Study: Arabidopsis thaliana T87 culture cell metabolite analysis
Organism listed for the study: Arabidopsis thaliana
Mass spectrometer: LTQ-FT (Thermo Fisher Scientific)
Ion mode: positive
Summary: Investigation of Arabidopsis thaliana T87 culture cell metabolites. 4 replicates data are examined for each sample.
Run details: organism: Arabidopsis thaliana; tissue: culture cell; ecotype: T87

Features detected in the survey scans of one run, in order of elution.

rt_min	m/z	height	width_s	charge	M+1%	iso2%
9.55	402.082	1.9e4	38	-	-	-
9.56	210.059	3.6e4	11	-	-	-
9.56	786.143	2.3e4	12	-	-	-
9.56	201.043	7.1e3	10	-	-	-
9.58	238.092	3.4e4	6	-	-	-
9.58	385.055	6.7e3	17	-	-	-
9.60	437.973	2.5e4	36	-	-	-
9.60	596.564	2.4e4	20	-	-	-
9.60	234.060	2.4e4	7	-	-	-
9.60	203.521	9.5e3	23	-	-	-
9.61	252.217	1.3e4	19	-	-	-
9.61	207.159	7.7e3	10	-	-	-
9.63	238.092	3.2e4	4	-	-	-
9.63	211.508	9.3e3	33	-	-	-
9.63	201.043	8.2e3	22	-	-	-
9.66	215.014	1.1e4	44	-	-	-
9.67	404.028	9.4e3	12	-	-	-
9.69	234.061	3.0e4	7	-	-	-
9.69	238.092	2.8e4	6	-	-	-
9.69	407.037	2.0e4	13	-	-	-
9.69	807.079	9.6e3	7	-	-	-
9.70	500.049	5.3e4	52	-	-	-
9.70	385.062	3.1e4	43	-	-	-
9.72	230.988	2.2e4	47	-	-	-
9.72	404.537	1.3e4	13	-	-	-
9.72	437.965	6.5e3	8	-	-	-
9.73	437.973	2.0e4	17	-	-	-
9.75	234.060	2.1e4	14	-	-	-
9.75	203.521	8.3e3	28	-	-	-
9.78	407.037	2.2e4	10	-	-	-
9.81	807.036	8.6e3	25	-	-	-
9.82	500.038	8.7e3	15	-	-	-
9.84	360.150	1.5e4	9	-	-	-
9.86	223.462	9.5e3	11	-	-	-
9.87	404.537	1.3e4	6	-	-	-
9.89	1170.199	1.3e4	12	-	-	-
9.89	308.021	1.3e4	8	-	-	-
9.89	402.093	1.1e4	6	-	-	-
9.92	407.037	2.1e4	48	-	-	-
9.92	211.064	8.5e3	8	-	-	-
